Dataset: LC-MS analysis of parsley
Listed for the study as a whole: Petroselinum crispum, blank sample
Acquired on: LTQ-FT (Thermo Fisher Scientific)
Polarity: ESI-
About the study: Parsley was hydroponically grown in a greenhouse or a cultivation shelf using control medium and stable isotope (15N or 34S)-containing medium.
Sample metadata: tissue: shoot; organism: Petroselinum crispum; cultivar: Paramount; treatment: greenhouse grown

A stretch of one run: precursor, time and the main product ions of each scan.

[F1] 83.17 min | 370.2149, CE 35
Ion m/z = 148.962, 205.157, 228.174, 255.083, 326.284, 342.389, 351.337, 352.310, 353.291, 355.073
Abund = 12, 15, 30, 14, 12, 30, 73, 100, 15, 26

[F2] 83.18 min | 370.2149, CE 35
Ion m/z = 136.112, 149.024, 203.185, 217.173, 229.268, 231.222, 327.209, 352.192, 353.320, 356.362
Abund = 5, 7, 8, 8, 14, 5, 10, 7, 100, 7

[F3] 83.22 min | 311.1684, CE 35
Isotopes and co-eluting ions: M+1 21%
Ion m/z = 169.978, 183.000, 184.119, 197.085, 198.082, 239.080, 249.307, 253.185, 267.157, 293.169
Abund = 4, 100, 9, 4, 6, 4, 5, 3, 12, 27

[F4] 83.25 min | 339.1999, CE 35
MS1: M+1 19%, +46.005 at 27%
Ion m/z = 170.003, 182.945, 184.066, 197.051, 225.204, 239.158, 253.203, 275.300, 295.261, 321.323
Abund = 5, 100, 6, 8, 5, 5, 2, 6, 5, 10

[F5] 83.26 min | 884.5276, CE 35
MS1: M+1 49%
Ion m/z = 449.476, 575.815, 580.596, 585.555, 623.591, 676.030, 756.732, 781.072, 840.596, 856.470
Abund = 28, 61, 35, 33, 37, 30, 32, 23, 100, 28

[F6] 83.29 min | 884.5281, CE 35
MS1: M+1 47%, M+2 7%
Ion m/z = 422.069, 501.365, 597.195, 673.874, 713.141, 760.947, 788.897, 798.313, 838.451, 840.681
Abund = 33, 63, 45, 35, 100, 68, 40, 64, 98, 50

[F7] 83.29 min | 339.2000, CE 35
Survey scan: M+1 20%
Ion m/z = 169.975, 182.974, 184.050, 197.051, 225.071, 239.176, 275.248, 295.224, 297.338, 321.284
Abund = 7, 100, 7, 6, 4, 4, 8, 4, 12, 12

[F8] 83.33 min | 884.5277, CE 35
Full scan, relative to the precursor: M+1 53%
Ion m/z = 297.035, 409.290, 413.348, 453.295, 486.372, 605.363, 675.274, 793.281, 841.152, 867.376
Abund = 3, 7, 4, 100, 4, 4, 2, 4, 2, 10

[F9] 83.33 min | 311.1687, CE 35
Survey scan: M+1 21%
Ion m/z = 170.049, 182.973, 184.079, 197.020, 198.035, 239.196, 265.246, 267.102, 269.240, 293.253
Abund = 7, 100, 8, 3, 12, 4, 3, 15, 3, 20

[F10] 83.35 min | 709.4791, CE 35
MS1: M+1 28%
Ion m/z = 279.251, 447.209, 448.297, 471.333, 516.442, 564.426, 576.359, 622.715, 666.278, 692.179
Abund = 100, 11, 3, 2, 2, 2, 1, 1, 1, 2

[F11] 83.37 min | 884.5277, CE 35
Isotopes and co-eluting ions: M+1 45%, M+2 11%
Ion m/z = 328.362, 397.222, 430.899, 453.371, 564.869, 624.933, 801.624, 805.029, 849.379, 867.092
Abund = 3, 7, 5, 100, 3, 8, 4, 6, 4, 9

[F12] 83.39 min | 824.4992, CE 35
Ion m/z = 512.596, 748.562, 764.500, 778.304, 780.094, 788.717
Abund = 1, 1, 100, 2, 2, 3

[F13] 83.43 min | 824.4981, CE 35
Ion m/z = 277.042, 454.388, 764.423, 780.272, 786.886, 804.912
Abund = 1, 2, 100, 1, 1, 2

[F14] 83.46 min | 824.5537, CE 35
Ion m/z = 279.266, 455.224, 719.339, 764.434, 788.137, 804.797
Abund = 3, 1, 1, 100, 2, 1

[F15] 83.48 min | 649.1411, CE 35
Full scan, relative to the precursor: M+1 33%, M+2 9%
Ion m/z = 308.907, 441.174, 452.435, 473.231, 569.344, 589.120, 603.216, 605.145, 630.543, 631.520
Abund = 3, 4, 4, 4, 3, 6, 3, 100, 7, 4

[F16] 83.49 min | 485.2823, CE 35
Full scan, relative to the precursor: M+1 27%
Ion m/z = 280.183, 413.205, 421.378, 428.302, 429.328, 430.230, 455.294, 469.269, 470.304, 471.362
Abund = 46, 8, 51, 26, 36, 6, 6, 100, 60, 12

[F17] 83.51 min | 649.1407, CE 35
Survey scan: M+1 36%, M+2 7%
Ion m/z = 283.133, 290.062, 539.319, 563.201, 585.628, 594.471, 605.241, 617.557, 629.043, 631.485
Abund = 6, 6, 5, 7, 6, 5, 100, 6, 5, 7

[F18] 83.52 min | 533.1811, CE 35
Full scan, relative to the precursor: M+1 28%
Ion m/z = 177.956, 193.011, 285.219, 299.053, 339.281, 489.328, 491.436, 497.342, 514.517, 516.238
Abund = 16, 100, 5, 5, 23, 13, 5, 6, 5, 5

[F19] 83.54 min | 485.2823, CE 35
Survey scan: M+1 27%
Ion m/z = 280.148, 413.293, 421.405, 422.429, 427.455, 428.352, 429.276, 469.317, 470.300, 471.439
Abund = 46, 7, 43, 11, 8, 25, 33, 100, 62, 8

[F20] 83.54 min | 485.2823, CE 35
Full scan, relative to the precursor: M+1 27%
Ion m/z = 280.147, 281.241, 421.414, 422.399, 428.339, 429.268, 430.311, 469.319, 470.332, 471.284
Abund = 58, 16, 46, 26, 26, 45, 20, 94, 100, 30

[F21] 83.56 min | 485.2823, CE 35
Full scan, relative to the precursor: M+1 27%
Ion m/z = 280.231, 281.202, 423.453, 429.316, 430.251, 431.374, 469.536, 470.415, 471.345, 472.290
Abund = 18, 30, 59, 25, 34, 32, 15, 44, 100, 44

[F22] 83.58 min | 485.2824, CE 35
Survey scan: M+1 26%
Ion m/z = 280.170, 281.210, 421.349, 422.436, 428.300, 429.320, 430.350, 469.448, 470.364, 471.346
Abund = 37, 20, 19, 36, 16, 37, 24, 48, 100, 34

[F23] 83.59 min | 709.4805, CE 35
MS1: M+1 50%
Ion m/z = 279.241, 430.229, 447.312, 448.315, 478.471, 485.485, 564.319, 625.160, 664.097, 692.272
Abund = 100, 2, 12, 5, 3, 1, 2, 1, 4, 2

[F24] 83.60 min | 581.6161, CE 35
Ion m/z = 280.955, 330.971, 381.013, 481.462, 521.266, 535.539, 536.577, 553.254, 562.906, 563.770
Abund = 100, 53, 79, 38, 42, 40, 42, 40, 59, 76

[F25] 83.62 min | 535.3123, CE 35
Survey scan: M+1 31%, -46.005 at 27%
Ion m/z = 194.092, 253.277, 300.167, 339.231, 400.292, 489.124, 491.408, 499.420, 515.063, 517.478
Abund = 3, 49, 4, 3, 3, 100, 14, 3, 4, 9

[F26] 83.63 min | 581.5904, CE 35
Ion m/z = 269.067, 281.050, 318.975, 331.144, 381.077, 453.303, 520.969, 537.449, 561.036, 563.475
Abund = 35, 100, 36, 62, 40, 41, 33, 39, 32, 69

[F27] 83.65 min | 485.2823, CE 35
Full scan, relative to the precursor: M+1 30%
Ion m/z = 280.178, 281.188, 282.230, 423.477, 429.250, 430.267, 431.234, 470.218, 471.347, 472.345
Abund = 25, 31, 18, 33, 18, 33, 23, 50, 100, 47

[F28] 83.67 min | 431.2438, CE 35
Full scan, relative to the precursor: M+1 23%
Ion m/z = 144.965, 163.037, 267.326, 269.135, 285.282, 387.311, 413.440
Abund = 100, 5, 1, 3, 7, 1, 3

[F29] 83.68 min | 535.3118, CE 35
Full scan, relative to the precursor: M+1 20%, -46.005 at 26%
Ion m/z = 193.962, 253.159, 300.195, 477.212, 489.058, 490.731, 491.381, 498.343, 508.430, 517.238
Abund = 3, 36, 7, 2, 100, 6, 4, 2, 2, 5

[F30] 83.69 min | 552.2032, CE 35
Ion m/z = 250.083, 267.890, 490.733, 492.362, 505.211, 506.263, 508.245, 524.373, 533.409, 534.502
Abund = 2, 12, 3, 23, 8, 41, 100, 2, 2, 6
